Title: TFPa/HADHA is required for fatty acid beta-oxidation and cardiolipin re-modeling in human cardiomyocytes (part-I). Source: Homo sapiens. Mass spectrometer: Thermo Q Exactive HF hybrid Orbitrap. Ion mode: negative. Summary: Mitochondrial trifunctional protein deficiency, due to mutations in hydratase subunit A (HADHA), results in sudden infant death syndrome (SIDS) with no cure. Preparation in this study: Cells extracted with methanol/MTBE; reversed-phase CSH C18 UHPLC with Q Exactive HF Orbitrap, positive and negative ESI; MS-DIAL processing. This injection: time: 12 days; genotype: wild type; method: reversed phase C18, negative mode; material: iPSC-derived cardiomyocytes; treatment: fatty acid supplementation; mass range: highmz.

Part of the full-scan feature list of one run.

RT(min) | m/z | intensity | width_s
5.63 | 1464.116 | 2.0e4 | 3
5.63 | 1582.081 | 9.8e4 | 2
5.63 | 1644.158 | 3.3e4 | 2
5.63 | 1390.080 | 2.0e4 | 4
5.63 | 1566.099 | 8.8e4 | 4
5.63 | 1608.121 | 7.6e4 | 6
5.63 | 1540.155 | 6.2e4 | 2
5.63 | 1572.203 | 4.5e4 | 2
5.63 | 1606.094 | 4.2e4 | 3
5.63 | 1434.092 | 3.0e4 | 2
5.63 | 1646.160 | 2.6e4 | 3
5.63 | 1480.132 | 1.8e4 | 2
5.63 | 1508.062 | 8.7e4 | 3
5.63 | 1597.113 | 1.7e4 | 2
5.64 | 1531.142 | 2.8e4 | 4
5.64 | 1640.212 | 1.9e4 | 4
5.65 | 1620.154 | 3.8e4 | 2
5.65 | 1369.811 | 2.7e4 | 1
5.65 | 1592.131 | 6.5e4 | 3
5.65 | 1490.127 | 4.0e4 | 4
5.65 | 1551.108 | 3.4e4 | 2
5.65 | 1560.130 | 6.2e4 | 4
5.65 | 1618.142 | 3.1e4 | 3
5.65 | 1629.175 | 2.7e4 | 3
5.65 | 1612.182 | 1.8e4 | 2
5.66 | 1393.857 | 1.2e5 | 3
5.66 | 1379.841 | 3.5e4 | 3
5.66 | 1614.196 | 2.3e4 | 3
5.66 | 1596.120 | 2.2e4 | 2
5.66 | 1370.815 | 2.0e4 | 2
5.66 | 1568.122 | 9.4e4 | 4
5.66 | 1600.062 | 3.6e4 | 3
5.66 | 1550.172 | 2.1e4 | 2
5.66 | 1606.075 | 3.0e4 | 1
5.66 | 1389.076 | 2.2e4 | 4
5.66 | 1590.085 | 1.8e4 | 2
5.67 | 1249.864 | 4.1e4 | 3
5.67 | 1523.112 | 3.5e4 | 3
5.67 | 1279.828 | 2.8e4 | 4
5.67 | 1533.154 | 2.6e4 | 1
5.67 | 1397.083 | 9.7e4 | 3
5.67 | 1507.108 | 8.2e4 | 3
5.67 | 1363.946 | 4.0e4 | 4
5.67 | 1500.095 | 3.7e4 | 11
5.67 | 1274.884 | 2.7e4 | 3
5.67 | 1475.058 | 2.6e4 | 3
5.67 | 1321.894 | 1.8e4 | 4
5.67 | 1502.321 | 3.7e4 | 3
5.67 | 1602.062 | 1.7e4 | 2
5.68 | 1480.090 | 2.9e4 | 3
5.69 | 1464.132 | 1.0e5 | 4
5.69 | 1311.070 | 9.9e4 | 3
5.69 | 1501.869 | 4.3e4 | 3
5.69 | 1307.085 | 3.9e4 | 4
5.69 | 1284.073 | 2.2e4 | 2
5.69 | 1322.903 | 1.7e4 | 1
5.70 | 1573.186 | 1.2e5 | 5
5.70 | 1479.092 | 1.1e5 | 4
5.70 | 1312.077 | 9.6e4 | 3
5.70 | 1283.075 | 6.4e4 | 3
5.70 | 1287.894 | 4.9e4 | 2
5.70 | 1596.169 | 4.7e4 | 8
5.70 | 1626.140 | 3.8e4 | 3
5.70 | 1597.199 | 3.8e4 | 4
5.70 | 1465.134 | 3.4e4 | 4
5.70 | 1509.163 | 2.4e4 | 5
5.70 | 1614.208 | 5.3e4 | 7
5.71 | 1508.156 | 2.9e4 | 4
5.72 | 1630.139 | 2.7e4 | 3
5.72 | 1558.172 | 4.2e4 | 3
5.72 | 1533.129 | 2.9e4 | 8
5.73 | 1664.225 | 6.4e4 | 3
5.73 | 1682.235 | 6.3e4 | 3
5.73 | 1644.150 | 5.9e4 | 3
5.73 | 1650.207 | 3.6e4 | 3
5.73 | 1601.193 | 3.5e4 | 6
5.73 | 1583.172 | 2.6e4 | 3
5.73 | 1484.166 | 2.1e4 | 2
5.73 | 1207.000 | 1.9e4 | 2
5.73 | 1621.122 | 1.8e4 | 3
5.73 | 1647.213 | 1.7e4 | 2
5.73 | 1591.201 | 1.3e5 | 4
5.73 | 1550.091 | 7.1e4 | 4
5.73 | 1577.208 | 5.9e4 | 3
5.73 | 1668.219 | 5.4e4 | 3
5.73 | 1631.195 | 2.3e4 | 2
5.74 | 1658.195 | 2.8e4 | 3
5.74 | 1579.142 | 1.1e5 | 4
5.74 | 1598.212 | 8.3e4 | 3
5.74 | 1576.208 | 7.0e4 | 4
5.74 | 1584.196 | 5.0e4 | 3
5.74 | 1669.221 | 4.2e4 | 3
5.74 | 1652.196 | 3.1e4 | 3
5.74 | 1603.213 | 1.3e5 | 3
5.74 | 1211.042 | 8.7e4 | 2
5.74 | 1592.200 | 6.7e4 | 4
5.74 | 1604.191 | 6.1e4 | 2
5.74 | 1510.178 | 5.9e4 | 2
5.74 | 1684.225 | 5.6e4 | 4
5.74 | 1640.229 | 4.5e4 | 3
5.74 | 1561.188 | 3.7e4 | 1
5.74 | 1671.181 | 3.6e4 | 3
5.74 | 1626.212 | 2.8e4 | 2
5.74 | 1647.138 | 2.3e4 | 3
5.74 | 1699.231 | 2.3e4 | 3
5.75 | 1394.095 | 4.8e4 | 3
5.75 | 1698.227 | 2.3e4 | 3
5.75 | 1674.172 | 2.2e4 | 3
5.75 | 1629.218 | 2.1e4 | 4
5.75 | 1214.045 | 1.9e4 | 2
5.75 | 1602.210 | 1.3e5 | 3
5.75 | 1593.191 | 4.8e4 | 3
5.75 | 1468.112 | 3.7e4 | 3
5.75 | 1670.185 | 3.5e4 | 3
5.75 | 1539.177 | 3.0e4 | 2
5.76 | 1646.144 | 3.1e4 | 2
5.76 | 1618.224 | 1.3e5 | 3
5.76 | 1574.210 | 1.0e5 | 4
5.76 | 1604.165 | 8.9e4 | 2
5.76 | 1685.218 | 4.5e4 | 3
5.76 | 1576.105 | 2.7e4 | 2
5.76 | 1580.153 | 8.7e4 | 7
5.76 | 1534.145 | 6.5e4 | 4
5.76 | 1444.113 | 6.1e4 | 6
5.76 | 1557.138 | 5.7e4 | 6
5.76 | 1560.203 | 4.8e4 | 2
5.76 | 1632.219 | 4.8e4 | 2
5.76 | 1642.234 | 4.7e4 | 4
5.76 | 1594.149 | 3.7e4 | 5
5.76 | 1418.063 | 2.7e4 | 4
5.76 | 1442.058 | 2.5e4 | 3
5.76 | 1597.154 | 2.5e4 | 5
5.76 | 1700.218 | 2.4e4 | 3
5.76 | 1646.161 | 2.3e4 | 3
5.76 | 1673.160 | 2.2e4 | 2
5.76 | 1567.106 | 2.0e4 | 3
5.76 | 1648.150 | 2.0e4 | 4
5.76 | 1211.749 | 1.7e4 | 6
5.77 | 1350.032 | 8.9e4 | 3
5.77 | 1448.040 | 3.8e4 | 3
5.77 | 1585.165 | 3.5e4 | 3
5.77 | 1501.169 | 5.4e4 | 3
5.77 | 1566.191 | 4.9e4 | 1
5.77 | 1583.142 | 3.0e4 | 5
5.77 | 1419.070 | 2.6e4 | 3
5.77 | 1352.039 | 3.8e4 | 3
5.77 | 1628.216 | 2.7e4 | 2
5.78 | 1434.094 | 1.6e4 | 5
5.78 | 1430.086 | 7.5e4 | 3
5.78 | 1584.156 | 3.2e4 | 3
5.78 | 1372.015 | 2.5e4 | 2
5.78 | 1509.133 | 2.3e4 | 3
5.78 | 1450.056 | 6.0e4 | 3
5.78 | 1566.165 | 4.5e4 | 1
5.78 | 1295.070 | 3.2e4 | 3
5.78 | 1647.173 | 2.4e4 | 2
5.78 | 1511.111 | 1.9e4 | 2
5.79 | 1318.077 | 2.4e4 | 8
5.79 | 1644.235 | 1.8e4 | 3
5.79 | 1587.213 | 3.2e4 | 2
5.79 | 1649.151 | 1.7e4 | 3
5.79 | 1294.067 | 3.5e4 | 3
5.80 | 1600.230 | 5.2e4 | 2
5.80 | 1940.349 | 1.9e4 | 3
5.80 | 1331.818 | 3.9e4 | 2
5.80 | 1586.209 | 3.1e4 | 2
5.80 | 1285.813 | 1.9e4 | 2
5.80 | 1345.834 | 1.3e5 | 3
5.80 | 1477.076 | 1.3e5 | 4
5.80 | 1549.173 | 1.1e5 | 5
5.80 | 1398.028 | 8.1e4 | 2
5.80 | 1468.074 | 6.3e4 | 3
5.80 | 1466.058 | 3.1e4 | 2
5.80 | 1279.826 | 2.7e4 | 4
5.80 | 1419.104 | 2.4e4 | 3
5.80 | 1620.156 | 1.9e4 | 2
5.81 | 1539.156 | 1.3e5 | 2
5.81 | 1444.076 | 1.1e5 | 3
5.81 | 1566.186 | 5.6e4 | 3
5.81 | 1460.107 | 4.9e4 | 3
5.81 | 1987.344 | 4.8e4 | 2
5.81 | 1474.148 | 3.9e4 | 1
5.81 | 1516.068 | 3.8e4 | 2
5.81 | 1558.085 | 1.9e4 | 2
5.82 | 1965.365 | 1.1e5 | 2
5.82 | 1628.963 | 2.2e4 | 4
5.82 | 1344.081 | 9.8e4 | 3
5.82 | 1550.048 | 2.9e4 | 2
5.82 | 1458.108 | 2.9e4 | 3
5.82 | 1574.177 | 2.6e4 | 3
5.82 | 1238.059 | 2.4e4 | 2
5.82 | 1832.291 | 2.3e4 | 3
5.82 | 1556.059 | 2.2e4 | 1
5.82 | 1628.161 | 2.1e4 | 2
5.82 | 1237.057 | 1.9e4 | 3
5.82 | 1561.102 | 1.8e4 | 2
5.82 | 1433.084 | 1.6e4 | 3
5.83 | 1308.086 | 2.6e4 | 4
5.83 | 1268.846 | 2.3e4 | 4
5.84 | 1240.056 | 1.1e5 | 3
